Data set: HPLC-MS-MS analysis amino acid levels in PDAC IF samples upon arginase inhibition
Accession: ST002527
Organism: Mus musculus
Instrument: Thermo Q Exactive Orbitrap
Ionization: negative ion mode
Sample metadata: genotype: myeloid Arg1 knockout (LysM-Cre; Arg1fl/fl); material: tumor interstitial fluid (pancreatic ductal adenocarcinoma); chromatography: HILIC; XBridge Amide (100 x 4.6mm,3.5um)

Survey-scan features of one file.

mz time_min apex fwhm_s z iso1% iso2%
210.076 7.18 2.0e5 6 - - -
126.031 7.18 1.4e5 10 - - -
341.037 7.18 9.3e4 13 - - -
242.023 7.20 9.1e5 9 - - -
173.096 7.20 9.1e5 9 - - -
189.046 7.20 8.8e5 14 - - -
199.805 7.20 7.4e5 6 - - -
155.002 7.20 6.3e5 10 - - -
357.105 7.20 4.3e5 8 - - -
247.014 7.20 3.5e5 7 - - -
252.979 7.20 3.2e5 11 - - -
135.895 7.20 3.0e5 21 - - -
123.902 7.20 2.6e5 7 - - -
156.067 7.20 2.4e5 20 - - -
156.076 7.20 2.1e5 8 - - -
389.291 7.20 1.7e5 9 - - -
148.980 7.23 7.8e5 13 - - -
89.417 7.23 7.7e5 11 - - -
88.635 7.23 7.2e5 11 - - -
164.954 7.23 6.7e5 11 - - -
277.024 7.23 4.9e5 11 - - -
191.038 7.23 2.4e5 13 - - -
339.076 7.23 2.1e5 7 - - -
151.094 7.23 1.7e5 9 - - -
214.022 7.23 1.7e5 10 - - -
307.035 7.25 4.6e5 10 - - -
222.012 7.25 4.5e5 16 - - -
241.057 7.25 2.6e5 8 - - -
303.059 7.25 2.3e5 6 - - -
88.336 7.25 2.0e5 11 - - -
447.334 7.25 1.3e5 7 - - -
223.009 7.27 6.6e5 16 - - -
263.059 7.27 4.4e5 10 - - -
155.010 7.30 4.3e5 10 - - -
88.041 7.30 4.2e5 6 - - -
89.013 7.32 7.7e5 13 - - -
331.117 7.34 3.7e5 8 - - -
232.998 7.34 2.0e5 13 - - -
224.086 7.34 1.3e5 14 - - -
277.061 7.34 1.1e5 10 - - -
80.975 7.36 8.2e5 15 - - -
172.986 7.36 6.3e5 15 - - -
201.058 7.36 5.0e5 15 - - -
302.055 7.36 4.8e5 7 - - -
269.054 7.36 4.6e5 15 - - -
159.030 7.36 3.3e5 8 - - -
163.061 7.36 3.2e5 45 - - -
114.024 7.36 2.8e5 20 - - -
162.839 7.36 2.7e5 10 - - -
131.071 7.36 2.1e5 11 - - -
243.968 7.36 1.2e5 11 - - -
135.027 7.39 3.4e5 15 - - -
82.972 7.39 3.3e5 10 - - -
92.034 7.39 3.0e5 52 - - -
88.636 7.39 1.7e5 8 - - -
231.045 7.39 1.5e5 7 - - -
271.051 7.39 1.3e5 7 - - -
229.048 7.41 4.0e5 11 - - -
215.033 7.41 2.4e5 10 - - -
278.055 7.41 1.3e5 7 - - -
128.960 7.44 6.2e5 14 - - -
208.935 7.44 4.2e5 17 - - -
188.972 7.44 2.5e5 13 - - -
254.015 7.44 2.5e5 23 - - -
242.078 7.44 2.2e5 10 - - -
98.967 7.44 2.1e5 13 - - -
201.113 7.44 1.6e5 11 - - -
137.025 7.44 1.5e5 45 - - -
125.900 7.44 1.4e5 20 - - -
149.995 7.44 1.2e5 24 - - -
165.023 7.44 1.1e5 10 - - -
161.009 7.44 1.1e5 17 - - -
236.005 7.44 1.0e5 26 - - -
217.030 7.44 9.8e4 6 - - -
214.996 7.46 2.6e5 32 - - -
305.018 7.46 2.1e5 10 - - -
137.111 7.46 1.9e5 8 - - -
99.045 7.46 1.5e5 7 - - -
126.905 7.46 1.2e5 16 - - -
248.973 7.46 1.1e5 30 - - -
295.086 7.46 4.8e4 9 - - -
202.987 7.48 5.9e5 24 - - -
140.986 7.48 2.6e5 16 - - -
102.957 7.48 2.4e5 16 - - -
403.307 7.48 2.2e5 31 - - -
210.932 7.48 1.7e5 17 - - -
118.931 7.48 1.7e5 14 - - -
149.045 7.48 1.5e5 11 - - -
212.023 7.48 1.5e5 7 - - -
235.082 7.48 1.4e5 10 - - -
131.084 7.48 1.4e5 18 - - -
214.049 7.48 1.3e5 8 - - -
205.092 7.48 1.2e5 11 - - -
187.010 7.48 9.4e4 30 - - -
135.098 7.48 6.4e4 13 - - -
210.990 7.48 5.4e4 20 - - -
212.090 7.50 2.1e5 9 - - -
198.075 7.50 1.7e5 11 - - -
221.066 7.50 1.7e5 10 - - -
228.064 7.50 1.2e5 9 - - -
